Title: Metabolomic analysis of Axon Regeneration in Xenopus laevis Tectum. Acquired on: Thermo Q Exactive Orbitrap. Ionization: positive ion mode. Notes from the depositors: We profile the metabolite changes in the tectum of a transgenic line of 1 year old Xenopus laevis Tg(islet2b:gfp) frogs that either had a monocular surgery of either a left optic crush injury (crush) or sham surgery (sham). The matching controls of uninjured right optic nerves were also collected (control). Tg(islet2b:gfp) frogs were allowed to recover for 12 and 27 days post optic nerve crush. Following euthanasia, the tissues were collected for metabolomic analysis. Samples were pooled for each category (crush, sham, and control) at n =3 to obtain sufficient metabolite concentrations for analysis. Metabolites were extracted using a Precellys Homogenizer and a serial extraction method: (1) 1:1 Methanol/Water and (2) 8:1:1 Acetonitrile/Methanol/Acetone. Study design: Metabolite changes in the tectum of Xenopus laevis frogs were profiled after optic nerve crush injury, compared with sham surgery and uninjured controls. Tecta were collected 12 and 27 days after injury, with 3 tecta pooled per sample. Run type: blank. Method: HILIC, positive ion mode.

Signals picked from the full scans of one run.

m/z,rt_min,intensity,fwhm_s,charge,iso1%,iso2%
132.0026,1.07,7.3e4,3,-,-,-
183.1483,1.07,7.2e4,5,-,-,-
148.0961,1.07,7.2e4,3,-,-,-
108.0806,1.07,7.2e4,3,-,-,-
255.1555,1.07,7.1e4,3,-,-,-
95.0604,1.07,7.0e4,3,-,-,-
659.3497,1.07,7.0e4,3,1,7,-
123.0787,1.07,6.9e4,3,-,-,-
90.9768,1.07,6.9e4,3,-,-,-
389.2487,1.07,6.8e4,3,-,-,-
150.1271,1.07,6.6e4,3,-,-,-
541.2591,1.07,6.5e4,4,-,-,-
372.2571,1.07,6.5e4,3,-,-,-
564.3562,1.07,6.5e4,5,1,36,-
301.0734,1.07,6.2e4,3,-,-,-
387.0850,1.07,6.2e4,3,-,-,-
117.1019,1.07,6.2e4,4,-,-,-
729.4147,1.07,6.2e4,5,-,-,-
276.2674,1.07,6.1e4,3,-,-,-
97.0760,1.07,6.1e4,3,-,-,-
230.2466,1.07,6.1e4,3,-,-,-
116.1431,1.07,6.1e4,3,-,-,-
71.0818,1.07,6.0e4,4,-,-,-
763.3759,1.07,6.0e4,3,-,-,-
174.1480,1.07,6.0e4,5,-,-,-
134.0957,1.07,5.9e4,3,-,-,-
285.3413,1.07,5.8e4,3,-,-,-
405.2589,1.07,5.8e4,3,-,-,-
499.2194,1.07,5.6e4,4,-,-,-
465.2588,1.07,5.5e4,3,-,-,-
525.2857,1.07,5.5e4,5,-,-,-
136.1114,1.07,5.5e4,3,-,-,-
155.1171,1.07,5.5e4,3,-,-,-
200.2362,1.07,5.4e4,3,-,-,-
669.4145,1.07,5.4e4,3,-,-,-
128.1428,1.07,5.4e4,3,-,-,-
202.1791,1.07,5.3e4,3,-,-,-
703.3752,1.07,5.3e4,3,-,-,-
340.3918,1.07,5.3e4,3,-,-,-
291.2144,1.07,5.2e4,3,-,-,-
405.0511,1.07,5.1e4,3,-,-,-
91.0533,1.07,5.0e4,3,-,-,-
752.5115,1.07,5.0e4,3,-,-,-
316.3194,1.07,5.0e4,3,-,-,-
334.2853,1.07,5.0e4,3,-,-,-
472.3606,1.07,5.0e4,3,-,-,-
423.3233,1.07,4.9e4,3,-,-,-
383.3108,1.07,4.8e4,3,-,-,-
240.2674,1.07,4.8e4,5,-,-,-
130.1221,1.07,4.8e4,3,-,-,-
545.2429,1.07,4.8e4,4,-,-,-
400.3036,1.07,4.7e4,3,-,-,-
212.1998,1.07,4.7e4,3,-,-,-
328.3190,1.07,4.5e4,3,-,-,-
181.1689,1.07,4.5e4,3,-,-,-
439.2196,1.07,4.5e4,3,-,-,-
210.1326,1.07,4.5e4,3,-,-,-
340.3555,1.07,4.5e4,3,-,-,-
240.1793,1.09,7.1e4,4,-,-,-
173.0777,1.09,5.6e4,3,-,-,-
86.0967,1.19,3.6e5,3,-,-,-
139.1224,1.23,3.7e5,7,1,5,-
263.0876,1.23,3.7e5,6,1,21,-
282.3142,1.23,3.6e5,4,1,24,21
321.2197,1.23,3.1e5,3,1,24,-
217.1037,1.23,2.7e5,3,1,8,-
228.2676,1.23,2.4e5,7,1,15,-
324.1495,1.23,2.3e5,4,1,25,-
346.3087,1.23,2.2e5,7,1,26,-
141.1380,1.23,2.1e5,7,1,9,-
118.0860,1.23,2.0e5,3,-,-,-
273.1659,1.23,1.8e5,4,-,-,-
118.1224,1.23,1.5e5,5,-,-,-
130.1586,1.23,1.5e5,7,-,-,-
318.2776,1.23,1.5e5,7,1,25,-
326.3765,1.23,1.5e5,4,1,18,-
277.1127,1.23,1.3e5,6,1,15,-
337.1446,1.23,1.2e5,4,1,19,-
240.1794,1.23,1.2e5,7,1,13,-
242.2830,1.23,1.0e5,7,1,22,-
212.1483,1.23,9.9e4,7,-,-,-
312.2881,1.23,9.9e4,4,1,17,-
208.1170,1.23,9.8e4,6,-,-,-
314.3037,1.23,9.7e4,4,1,16,-
313.3196,1.23,9.6e4,7,1,22,-
132.1014,1.23,9.1e4,3,-,-,-
153.1380,1.23,9.1e4,7,-,-,-
328.2313,1.23,8.9e4,6,1,17,-
195.1219,1.23,8.7e4,7,-,-,-
366.2903,1.23,8.7e4,5,1,31,30
203.1745,1.23,8.7e4,4,-,-,-
285.2888,1.23,8.6e4,4,-,-,-
144.9815,1.23,8.3e4,3,-,-,-
251.1841,1.23,7.9e4,3,-,-,-
348.3243,1.23,7.8e4,5,1,24,-
296.2932,1.23,7.8e4,4,1,25,-
91.0543,1.23,7.7e4,4,-,-,-
116.1068,1.23,7.7e4,3,-,-,-
215.1244,1.23,7.3e4,3,-,-,-
168.1569,1.23,7.2e4,3,-,-,-
338.2591,1.23,7.1e4,7,1,24,-
195.1483,1.23,6.9e4,7,-,-,-
258.2779,1.23,6.9e4,3,-,-,-
127.1226,1.23,6.3e4,7,-,-,-
119.1176,1.23,6.2e4,4,-,-,-
114.1275,1.23,5.7e4,7,-,-,-
271.2731,1.23,5.7e4,7,1,23,-
250.2001,1.23,5.7e4,6,-,-,-
299.3045,1.23,5.7e4,7,1,22,-
296.2418,1.23,5.6e4,5,-,-,-
148.0962,1.23,5.4e4,3,-,-,-
499.3943,1.23,5.3e4,6,1,24,-
222.1690,1.23,5.1e4,7,-,-,-
321.1293,1.23,5.0e4,3,-,-,-
374.3398,1.23,4.9e4,7,-,-,-
365.1554,1.23,4.9e4,4,-,-,-
631.2981,1.23,4.9e4,4,-,-,-
270.3141,1.23,4.8e4,7,1,28,-
372.2573,1.23,4.8e4,4,-,-,-
472.3609,1.23,4.7e4,7,-,-,-
158.1533,1.23,4.6e4,4,-,-,-
597.3371,1.23,4.6e4,4,1,34,-
553.3111,1.23,4.5e4,4,1,33,-
90.9768,1.23,4.5e4,3,-,-,-
353.1436,1.24,2.6e5,7,1,28,-
388.2521,1.24,2.6e5,6,1,15,-
79.9900,1.24,2.0e5,4,-,-,-
432.2782,1.24,1.7e5,6,1,18,-
69.0452,1.24,1.6e5,4,-,-,-
100.1121,1.24,1.5e5,6,-,-,-
111.0915,1.24,1.4e5,6,-,-,-
81.0450,1.24,1.1e5,6,-,-,-
95.0605,1.24,1.1e5,4,-,-,-
476.3042,1.24,1.1e5,6,1,23,-
270.2779,1.24,8.0e4,7,1,26,17
308.2416,1.24,7.7e4,6,1,15,-
393.2074,1.24,7.7e4,6,1,21,-
368.4232,1.24,7.4e4,7,1,34,-
123.0788,1.24,7.1e4,6,-,-,-
520.3303,1.24,6.9e4,6,1,26,-
97.0761,1.24,6.3e4,6,-,-,-
493.3111,1.24,5.8e4,6,1,35,-
312.3609,1.24,5.2e4,7,-,-,-
94.0652,1.24,5.2e4,4,-,-,-
494.4390,1.24,5.1e4,6,-,-,-
436.3975,1.24,4.5e4,4,-,-,-
587.2719,1.24,4.4e4,4,1,36,-
284.3382,1.26,8.1e4,5,1,31,-
284.3232,1.28,7.0e4,5,-,-,-
324.1497,1.36,2.2e5,4,-,-,-
432.2784,1.36,2.0e5,4,-,-,-
284.3210,1.36,1.4e5,4,-,-,-
476.3045,1.36,1.2e5,4,1,29,-
577.4115,1.36,9.3e4,4,-,-,-
308.2418,1.36,8.9e4,4,-,-,-
533.3854,1.36,8.3e4,5,1,14,-
520.3305,1.36,7.9e4,4,1,20,-
87.0919,1.36,6.3e4,3,-,-,-
285.3268,1.36,6.3e4,4,-,-,-
494.4392,1.36,5.1e4,4,-,-,-
786.4732,1.36,4.6e4,4,-,-,-
752.5123,1.36,4.4e4,4,-,-,-
282.3143,1.38,3.9e5,4,-,-,-
125.1070,1.38,3.9e5,4,-,-,-
79.9901,1.38,3.3e5,4,-,-,-
87.1000,1.38,2.9e5,3,-,-,-
69.0452,1.38,2.4e5,4,-,-,-
100.1121,1.38,2.3e5,4,-,-,-
610.3690,1.38,2.2e5,4,-,-,-
102.1278,1.38,2.0e5,4,-,-,-
95.0605,1.38,1.9e5,4,-,-,-
81.0451,1.38,1.8e5,4,-,-,-
111.0916,1.38,1.5e5,4,-,-,-
103.0947,1.38,1.5e5,3,-,-,-
664.4600,1.38,1.3e5,4,-,-,-
123.0788,1.38,1.2e5,4,-,-,-
94.0653,1.38,1.1e5,3,-,-,-
97.0761,1.38,8.8e4,4,-,-,-
587.2720,1.38,7.5e4,4,1,29,29
553.3113,1.38,6.9e4,4,-,-,-
114.1275,1.38,6.4e4,4,-,-,-
101.1074,1.38,6.1e4,4,-,-,-
409.1815,1.38,6.1e4,4,-,-,-
334.3361,1.38,5.9e4,4,-,-,-
108.0807,1.38,5.7e4,3,-,-,-
641.3632,1.38,5.7e4,4,1,43,-
675.3241,1.38,5.4e4,4,1,40,-
509.2854,1.38,5.1e4,4,-,-,-
685.3895,1.38,4.7e4,4,-,-,-
330.3139,1.38,4.5e4,4,-,-,-
118.1224,1.40,1.8e5,4,-,-,-
90.9768,1.40,1.5e5,3,-,-,-
132.1014,1.40,1.5e5,3,-,-,-
116.1068,1.40,1.1e5,4,-,-,-
119.1176,1.40,8.5e4,4,-,-,-
284.3393,1.40,7.9e4,4,-,-,-
324.1495,1.46,3.7e5,4,-,-,-
118.0860,1.46,3.4e5,4,1,5,9
261.1296,1.46,3.2e5,4,1,8,-
273.1659,1.46,3.0e5,4,1,11,-
228.2676,1.46,3.0e5,4,-,-,-
75.1001,1.46,2.8e5,4,-,-,-
321.2197,1.46,2.8e5,4,1,24,-
256.1742,1.46,2.6e5,5,1,12,-
337.1446,1.46,2.5e5,4,1,24,-
111.0915,1.46,2.4e5,4,-,-,-
346.3087,1.46,2.4e5,4,1,27,-
100.1121,1.46,2.3e5,4,-,-,-
118.1224,1.46,2.2e5,4,-,-,-
240.1794,1.46,2.0e5,4,1,10,-
488.3555,1.46,2.0e5,18,1,36,-
522.3167,1.46,1.9e5,5,1,27,32
132.1014,1.46,1.8e5,4,-,-,-
328.2313,1.46,1.8e5,4,1,12,-
69.0452,1.46,1.8e5,4,-,-,-
87.1000,1.46,1.7e5,4,-,-,-
318.2776,1.46,1.7e5,4,1,22,-
326.3765,1.46,1.6e5,4,1,24,-
81.0450,1.46,1.5e5,4,-,-,-
208.1170,1.46,1.4e5,4,-,-,-
215.1244,1.46,1.4e5,4,-,-,-
212.1483,1.46,1.4e5,4,-,-,-
153.1380,1.46,1.4e5,4,-,-,-
95.0605,1.46,1.3e5,4,-,-,-
195.1219,1.46,1.3e5,4,-,-,-
444.3297,1.46,1.3e5,5,-,-,-
312.2881,1.46,1.2e5,4,1,15,-
270.2779,1.46,1.2e5,4,-,-,-
116.1068,1.46,1.2e5,4,-,-,-
242.2831,1.46,1.2e5,4,-,-,-
203.1745,1.46,1.2e5,4,-,-,-
123.0788,1.46,1.2e5,4,-,-,-
296.2932,1.46,1.2e5,4,-,-,-
348.3243,1.46,1.1e5,4,1,27,14
144.9815,1.46,1.1e5,4,-,-,-
251.1841,1.46,1.1e5,4,-,-,-
168.1569,1.46,1.0e5,4,-,-,-
119.1176,1.46,9.8e4,4,-,-,-
478.2906,1.46,9.8e4,4,1,29,33
114.1105,1.46,9.8e4,4,-,-,-
127.1226,1.46,9.6e4,4,-,-,-
308.2416,1.46,9.6e4,14,1,17,-
97.0761,1.46,9.3e4,4,-,-,-
296.2417,1.46,9.0e4,4,-,-,-
195.1483,1.46,8.9e4,4,-,-,-
587.2718,1.46,8.9e4,4,1,24,30
103.0947,1.46,8.7e4,4,-,-,-
708.4860,1.46,8.5e4,5,-,-,-
233.0775,1.46,8.4e4,4,-,-,-
365.1555,1.46,8.3e4,4,-,-,-
472.3609,1.46,8.3e4,4,1,34,-
271.2731,1.46,8.3e4,4,-,-,-
173.0777,1.46,8.2e4,4,-,-,-
321.1294,1.46,8.2e4,4,1,34,-
250.2001,1.46,7.7e4,4,-,-,-
158.1533,1.46,7.4e4,4,-,-,-
372.2572,1.46,7.3e4,4,-,-,-
277.1036,1.46,7.2e4,4,-,-,-
553.3110,1.46,7.0e4,4,-,-,-
631.2979,1.46,6.9e4,4,-,-,-
449.2850,1.46,6.8e4,4,-,-,-
597.3370,1.46,6.8e4,4,-,-,-
147.1203,1.46,6.8e4,4,-,-,-
255.1554,1.46,6.7e4,4,-,-,-
483.2460,1.46,6.5e4,4,-,-,-
222.1689,1.46,6.3e4,4,-,-,-
336.2726,1.46,6.1e4,4,-,-,-
506.3219,1.46,6.0e4,4,1,37,33
148.0961,1.46,6.0e4,4,-,-,-
129.1382,1.46,6.0e4,4,-,-,-
301.2035,1.46,5.9e4,4,-,-,-
516.3869,1.46,5.8e4,4,1,30,-
301.0737,1.46,5.7e4,4,-,-,-
172.1688,1.46,5.7e4,4,-,-,-
387.0851,1.46,5.5e4,4,-,-,-
543.2459,1.46,5.4e4,4,-,-,-
499.3945,1.46,5.3e4,4,-,-,-
509.2850,1.46,5.3e4,4,-,-,-
675.3241,1.46,5.3e4,4,-,-,-
302.2829,1.46,5.2e4,4,-,-,-
330.3138,1.46,5.0e4,4,1,33,-
108.0807,1.46,4.9e4,4,-,-,-
400.3038,1.46,4.7e4,4,1,21,-
254.2829,1.46,4.6e4,4,-,-,-
146.9797,1.46,4.6e4,4,-,-,-
155.1536,1.46,4.6e4,4,-,-,-
462.2957,1.46,4.5e4,4,-,-,-
428.3350,1.46,4.4e4,4,-,-,-
155.1438,1.46,4.4e4,4,-,-,-
272.2933,1.46,4.4e4,4,-,-,-
118.1223,1.54,3.7e5,3,-,-,-
103.0946,1.54,3.6e5,2,-,-,-
132.1013,1.54,3.5e5,3,-,-,-
111.0915,1.54,3.5e5,3,-,-,-
116.1067,1.54,2.6e5,3,-,-,-
296.2930,1.54,2.4e5,3,1,22,-
320.2875,1.54,2.3e5,3,-,-,-
326.3763,1.54,2.2e5,3,1,23,-
123.0787,1.54,2.2e5,3,-,-,-
104.9921,1.54,2.2e5,4,-,-,-
285.3287,1.54,2.2e5,5,-,-,-
301.3278,1.54,2.2e5,3,1,8,-
620.4335,1.54,2.1e5,13,1,35,-
90.9768,1.54,2.1e5,3,-,-,-
153.1378,1.54,2.1e5,3,-,-,-
597.3365,1.54,1.9e5,3,1,33,-
553.3105,1.54,1.9e5,3,1,31,-
654.3943,1.54,1.9e5,12,-,-,-
168.1568,1.54,1.9e5,3,-,-,-
144.9814,1.54,1.7e5,3,-,-,-
631.2974,1.54,1.7e5,3,1,31,32
321.1292,1.54,1.6e5,3,-,-,-
81.0450,1.54,1.6e5,3,-,-,-
587.2715,1.54,1.6e5,3,1,33,36
365.1552,1.54,1.6e5,3,-,-,-
493.3108,1.54,1.5e5,3,-,-,-
698.4204,1.54,1.5e5,12,1,37,-
641.3627,1.54,1.5e5,3,1,35,-
114.1104,1.54,1.4e5,3,-,-,-
97.0761,1.54,1.4e5,3,-,-,-
675.3235,1.54,1.4e5,3,1,38,31
94.0652,1.54,1.4e5,2,-,-,-
277.1034,1.54,1.4e5,3,-,-,-
331.2071,1.54,1.4e5,3,-,-,-
368.4230,1.54,1.4e5,4,1,21,-
114.1274,1.54,1.3e5,3,-,-,-
119.1175,1.54,1.3e5,3,-,-,-
409.1810,1.54,1.2e5,3,-,-,-
537.3369,1.54,1.2e5,3,1,26,-
91.0542,1.54,1.1e5,3,-,-,-
108.0806,1.54,1.1e5,3,-,-,-
527.2718,1.54,1.1e5,3,1,29,26
330.3136,1.54,1.1e5,3,-,-,-
160.1324,1.54,1.1e5,3,-,-,-
101.1073,1.54,1.1e5,3,-,-,-
543.2454,1.54,1.1e5,3,1,31,43
338.2589,1.54,1.1e5,3,-,-,-
509.2848,1.54,1.1e5,3,1,30,-
291.2146,1.54,1.0e5,4,-,-,-
685.3887,1.54,1.0e5,3,1,41,-
172.1687,1.54,1.0e5,3,-,-,-
366.2901,1.54,1.0e5,9,1,24,-
719.3493,1.54,9.8e4,3,1,40,-
254.2828,1.54,9.4e4,3,-,-,-
483.2457,1.54,9.2e4,3,1,26,-
312.3607,1.54,9.2e4,3,-,-,-
129.1381,1.54,9.1e4,3,-,-,-
449.2847,1.54,9.0e4,3,-,-,-
453.2070,1.54,8.6e4,3,-,-,-
742.4464,1.54,8.5e4,12,1,47,-
611.3718,1.54,8.5e4,12,-,-,-
374.3395,1.54,8.3e4,3,1,24,-
122.0960,1.54,8.2e4,3,-,-,-
571.2977,1.54,8.1e4,3,1,32,28
155.1437,1.54,8.0e4,3,-,-,-
567.3459,1.54,7.9e4,17,-,-,-
172.9789,1.54,7.9e4,3,-,-,-
144.1376,1.54,7.8e4,3,-,-,-
146.9796,1.54,7.7e4,3,-,-,-
121.9740,1.54,7.4e4,3,-,-,-
186.1843,1.54,7.1e4,3,-,-,-
342.3347,1.54,7.1e4,3,-,-,-
763.3754,1.54,6.7e4,3,-,-,-
102.0550,1.54,6.7e4,3,-,-,-
280.2984,1.54,6.7e4,3,-,-,-
298.3449,1.54,6.5e4,3,-,-,-
437.2333,1.54,6.5e4,12,-,-,-
214.2154,1.54,6.4e4,4,-,-,-
242.2465,1.54,6.3e4,3,-,-,-
581.3629,1.54,6.2e4,3,1,47,-
300.3160,1.54,6.1e4,3,-,-,-
615.3237,1.54,6.1e4,3,-,-,-
625.3890,1.54,6.1e4,3,-,-,-
200.1998,1.54,6.0e4,3,-,-,-
405.2587,1.54,5.9e4,3,-,-,-
656.3906,1.54,5.8e4,12,-,-,-
283.1734,1.54,5.8e4,3,-,-,-
729.4148,1.54,5.7e4,3,-,-,-
499.3940,1.54,5.6e4,3,-,-,-
301.0734,1.54,5.5e4,3,-,-,-
188.1635,1.54,5.4e4,4,-,-,-
285.3244,1.54,5.4e4,3,-,-,-
174.1481,1.54,5.3e4,8,-,-,-
665.4629,1.54,5.3e4,5,-,-,-
499.2193,1.54,5.2e4,3,-,-,-
465.2588,1.54,5.2e4,3,-,-,-
106.0650,1.54,5.0e4,6,-,-,-
116.1431,1.54,5.0e4,3,-,-,-
389.2486,1.54,5.0e4,3,-,-,-
165.1378,1.54,5.0e4,3,-,-,-
71.0818,1.54,4.8e4,9,-,-,-
128.1428,1.54,4.6e4,4,-,-,-
328.3190,1.54,4.6e4,4,-,-,-
240.9657,1.54,4.6e4,3,-,-,-
497.2330,1.54,4.5e4,3,-,-,-
659.3495,1.54,4.5e4,3,-,-,-
202.1791,1.54,4.4e4,4,-,-,-
752.5116,1.54,4.4e4,12,1,47,-
388.3916,1.54,4.4e4,3,-,-,-
69.0452,1.55,1.0e5,5,-,-,-
